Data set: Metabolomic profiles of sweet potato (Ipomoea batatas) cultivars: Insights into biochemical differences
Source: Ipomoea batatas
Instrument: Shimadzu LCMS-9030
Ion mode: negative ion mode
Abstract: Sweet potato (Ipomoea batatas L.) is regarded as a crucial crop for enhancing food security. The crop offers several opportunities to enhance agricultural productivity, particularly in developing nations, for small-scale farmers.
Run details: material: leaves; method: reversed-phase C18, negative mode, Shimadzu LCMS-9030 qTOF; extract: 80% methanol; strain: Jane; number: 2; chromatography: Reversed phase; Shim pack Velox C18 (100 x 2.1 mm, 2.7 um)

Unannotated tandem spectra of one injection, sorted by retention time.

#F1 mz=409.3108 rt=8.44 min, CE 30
# Product m/z	I
409.3126	1000

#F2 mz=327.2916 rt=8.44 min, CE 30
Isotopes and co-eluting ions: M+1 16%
# Product m/z	I
281.2849	1000
327.2914	161

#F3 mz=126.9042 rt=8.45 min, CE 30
# Product m/z	I
126.9058	1000

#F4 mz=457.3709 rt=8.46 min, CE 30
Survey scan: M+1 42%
# Product m/z	I
385.3139	1000
457.3737	533
313.2615	200

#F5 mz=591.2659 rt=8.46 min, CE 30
# Product m/z	I
515.2465	1000

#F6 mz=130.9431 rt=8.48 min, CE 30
# Product m/z	I
100.9335	1000

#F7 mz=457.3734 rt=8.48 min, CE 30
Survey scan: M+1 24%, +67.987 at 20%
# Product m/z	I
385.3158	1000
457.3723	475
313.2581	108
331.2687	61

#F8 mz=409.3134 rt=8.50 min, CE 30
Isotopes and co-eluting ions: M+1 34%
# Product m/z	I
409.3120	1000
283.2607	76

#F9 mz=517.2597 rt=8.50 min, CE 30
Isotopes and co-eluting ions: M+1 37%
# Product m/z	I
281.2478	1000
159.0839	288
159.0656	71
143.0533	67

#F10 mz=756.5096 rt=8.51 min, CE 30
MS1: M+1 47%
# Product m/z	I
130.9427	1000
100.9323	543

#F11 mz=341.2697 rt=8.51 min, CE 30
# Product m/z	I
283.2650	1000

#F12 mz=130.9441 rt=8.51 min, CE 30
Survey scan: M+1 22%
# Product m/z	I
100.9332	1000

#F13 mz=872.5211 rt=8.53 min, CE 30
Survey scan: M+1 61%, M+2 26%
# Product m/z	I
130.9434	1000
100.9334	424

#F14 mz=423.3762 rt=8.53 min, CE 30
# Product m/z	I
255.2333	1000
167.0110	44

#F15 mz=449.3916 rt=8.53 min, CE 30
# Product m/z	I
281.2486	1000

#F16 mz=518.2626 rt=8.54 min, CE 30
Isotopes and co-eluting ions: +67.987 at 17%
# Product m/z	I
282.2505	1000
159.0844	506
281.2466	322

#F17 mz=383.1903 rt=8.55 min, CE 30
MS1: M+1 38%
# Product m/z	I
116.9284	1000

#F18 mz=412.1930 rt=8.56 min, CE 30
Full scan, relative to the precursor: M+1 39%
# Product m/z	I
283.2638	1000
348.1795	455

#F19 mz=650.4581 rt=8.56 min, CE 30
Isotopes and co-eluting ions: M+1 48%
# Product m/z	I
366.1858	1000
650.4604	807
283.2617	230

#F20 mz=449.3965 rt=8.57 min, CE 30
# Product m/z	I
281.2489	1000

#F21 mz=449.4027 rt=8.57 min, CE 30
# Product m/z	I
281.2487	1000
281.3465	34

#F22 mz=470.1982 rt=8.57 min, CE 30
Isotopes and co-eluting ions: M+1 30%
# Product m/z	I
381.2090	1000
130.9461	610
337.2202	543

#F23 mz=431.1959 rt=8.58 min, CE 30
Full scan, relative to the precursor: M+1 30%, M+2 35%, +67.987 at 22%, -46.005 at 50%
# Product m/z	I
102.9334	1000
289.1452	694
287.1325	528
170.0629	298

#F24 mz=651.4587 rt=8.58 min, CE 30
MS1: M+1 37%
# Product m/z	I
651.4624	1000
367.1897	484
366.1904	170

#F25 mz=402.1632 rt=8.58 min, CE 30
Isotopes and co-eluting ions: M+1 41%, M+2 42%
# Product m/z	I
103.9119	1000

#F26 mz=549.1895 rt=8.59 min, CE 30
# Product m/z	I
423.2533	1000
178.8819	841

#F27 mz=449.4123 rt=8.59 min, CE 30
# Product m/z	I
281.2486	1000
281.3490	40

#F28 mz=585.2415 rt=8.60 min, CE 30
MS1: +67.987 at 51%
# Product m/z	I
281.2488	1000
449.2691	341

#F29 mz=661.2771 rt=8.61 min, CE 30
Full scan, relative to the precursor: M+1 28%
# Product m/z	I
152.9954	1000
255.2325	790
171.0054	389
477.8020	151

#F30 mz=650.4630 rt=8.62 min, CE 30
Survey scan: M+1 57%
# Product m/z	I
650.4598	1000
366.1878	889
283.2612	170
348.1804	83

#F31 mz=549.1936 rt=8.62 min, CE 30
# Product m/z	I
249.9376	1000

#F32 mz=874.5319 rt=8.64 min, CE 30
# Product m/z	I
130.9442	1000
131.9445	672
100.9351	622
132.9461	507
353.7969	140

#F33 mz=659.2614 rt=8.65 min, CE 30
# Product m/z	I
152.9952	1000
171.0062	477

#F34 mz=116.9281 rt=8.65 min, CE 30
# Product m/z	I
100.9254	1000

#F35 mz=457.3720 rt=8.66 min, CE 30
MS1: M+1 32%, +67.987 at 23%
# Product m/z	I
385.3153	1000
457.3732	354
313.2551	144

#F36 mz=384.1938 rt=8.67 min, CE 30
# Product m/z	I
116.9286	1000
117.9307	324

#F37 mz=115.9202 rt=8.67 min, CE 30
# Product m/z	I
111.6836	1000

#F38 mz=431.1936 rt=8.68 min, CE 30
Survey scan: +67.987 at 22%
# Product m/z	I
289.1470	1000
337.1659	542

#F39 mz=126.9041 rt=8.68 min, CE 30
# Product m/z	I
126.9039	1000

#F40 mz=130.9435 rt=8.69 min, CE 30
# Product m/z	I
100.9311	1000

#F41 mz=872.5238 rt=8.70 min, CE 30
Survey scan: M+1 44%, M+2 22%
# Product m/z	I
130.9438	1000
100.9333	416

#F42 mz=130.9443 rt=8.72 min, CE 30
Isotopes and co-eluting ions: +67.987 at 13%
# Product m/z	I
100.9322	1000

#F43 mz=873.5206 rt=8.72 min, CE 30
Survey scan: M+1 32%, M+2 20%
# Product m/z	I
130.9438	1000
100.9331	664
101.9341	196
138.9309	150

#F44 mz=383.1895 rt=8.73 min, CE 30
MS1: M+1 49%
# Product m/z	I
116.9276	1000

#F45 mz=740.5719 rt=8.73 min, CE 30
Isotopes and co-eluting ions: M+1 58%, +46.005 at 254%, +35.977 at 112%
# Product m/z	I
740.5786	1000
740.5609	923
560.4977	882
560.5132	768
591.5433	327

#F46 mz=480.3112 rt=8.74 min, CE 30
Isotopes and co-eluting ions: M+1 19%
# Product m/z	I
480.3130	1000
171.0063	369
152.9957	230

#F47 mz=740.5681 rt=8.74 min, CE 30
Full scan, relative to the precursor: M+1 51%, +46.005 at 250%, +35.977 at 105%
# Product m/z	I
740.5690	1000
578.5161	511

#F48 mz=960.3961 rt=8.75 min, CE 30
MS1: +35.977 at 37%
# Product m/z	I
130.9447	1000

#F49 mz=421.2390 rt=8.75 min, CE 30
# Product m/z	I
185.0223	1000

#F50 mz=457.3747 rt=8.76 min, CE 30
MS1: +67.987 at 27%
# Product m/z	I
385.3155	1000
457.3744	346
313.2564	198
367.3056	80

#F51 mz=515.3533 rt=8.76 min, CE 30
# Product m/z	I
515.3551	1000
347.2631	264
279.2329	174
353.2504	133

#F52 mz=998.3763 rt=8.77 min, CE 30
# Product m/z	I
234.8536	1000
526.2255	918

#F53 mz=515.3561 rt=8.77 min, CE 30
# Product m/z	I
515.3528	1000
347.2621	203
353.2440	99
365.2551	94
191.0531	83
279.2337	82

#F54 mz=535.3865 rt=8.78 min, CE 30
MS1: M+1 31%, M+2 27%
# Product m/z	I
489.3835	1000
292.9172	525

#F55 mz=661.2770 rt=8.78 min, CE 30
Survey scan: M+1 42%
# Product m/z	I
152.9963	1000
255.2343	961
171.0059	724
328.9659	128

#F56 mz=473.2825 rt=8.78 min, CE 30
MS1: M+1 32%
# Product m/z	I
473.2835	1000
205.1601	52

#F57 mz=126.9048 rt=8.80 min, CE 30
# Product m/z	I
126.9047	1000

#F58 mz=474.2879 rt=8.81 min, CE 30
# Product m/z	I
474.2869	1000
206.1650	36

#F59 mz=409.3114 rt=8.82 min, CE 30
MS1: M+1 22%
# Product m/z	I
409.3119	1000
335.2404	68

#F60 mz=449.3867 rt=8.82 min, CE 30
# Product m/z	I
281.2487	1000
167.0108	72

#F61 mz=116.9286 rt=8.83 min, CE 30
# Product m/z	I
100.9249	1000

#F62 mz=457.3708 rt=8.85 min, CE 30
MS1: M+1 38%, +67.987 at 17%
# Product m/z	I
385.3155	1000
457.3742	240
313.2602	103
367.3025	69

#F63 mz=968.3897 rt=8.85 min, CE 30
# Product m/z	I
768.5103	1000

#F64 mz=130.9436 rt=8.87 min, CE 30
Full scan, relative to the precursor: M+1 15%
# Product m/z	I
100.9319	1000

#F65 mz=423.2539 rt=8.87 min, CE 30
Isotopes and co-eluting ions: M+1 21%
# Product m/z	I
255.2330	1000

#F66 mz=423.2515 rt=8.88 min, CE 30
# Product m/z	I
255.2324	1000

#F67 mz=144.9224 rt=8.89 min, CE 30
# Product m/z	I
100.9340	1000
134.4059	155

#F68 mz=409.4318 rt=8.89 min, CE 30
# Product m/z	I
335.2390	1000
353.2506	101
349.2544	79

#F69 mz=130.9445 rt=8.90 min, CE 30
# Product m/z	I
100.9328	1000

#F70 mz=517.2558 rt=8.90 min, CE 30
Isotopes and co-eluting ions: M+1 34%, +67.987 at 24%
# Product m/z	I
281.2492	1000

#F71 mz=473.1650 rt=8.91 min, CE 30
# Product m/z	I
205.1594	1000
457.2497	607
471.3202	288

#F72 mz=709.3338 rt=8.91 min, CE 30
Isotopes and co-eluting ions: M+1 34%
# Product m/z	I
349.2780	1000
279.2322	453
193.0538	380
128.0190	120

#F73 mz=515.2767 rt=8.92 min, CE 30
# Product m/z	I
347.2583	1000
191.0553	468
179.0336	146
279.2336	108

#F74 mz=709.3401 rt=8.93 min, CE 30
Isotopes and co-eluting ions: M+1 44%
# Product m/z	I
349.2758	1000
193.0506	788
279.2346	384
192.0406	308
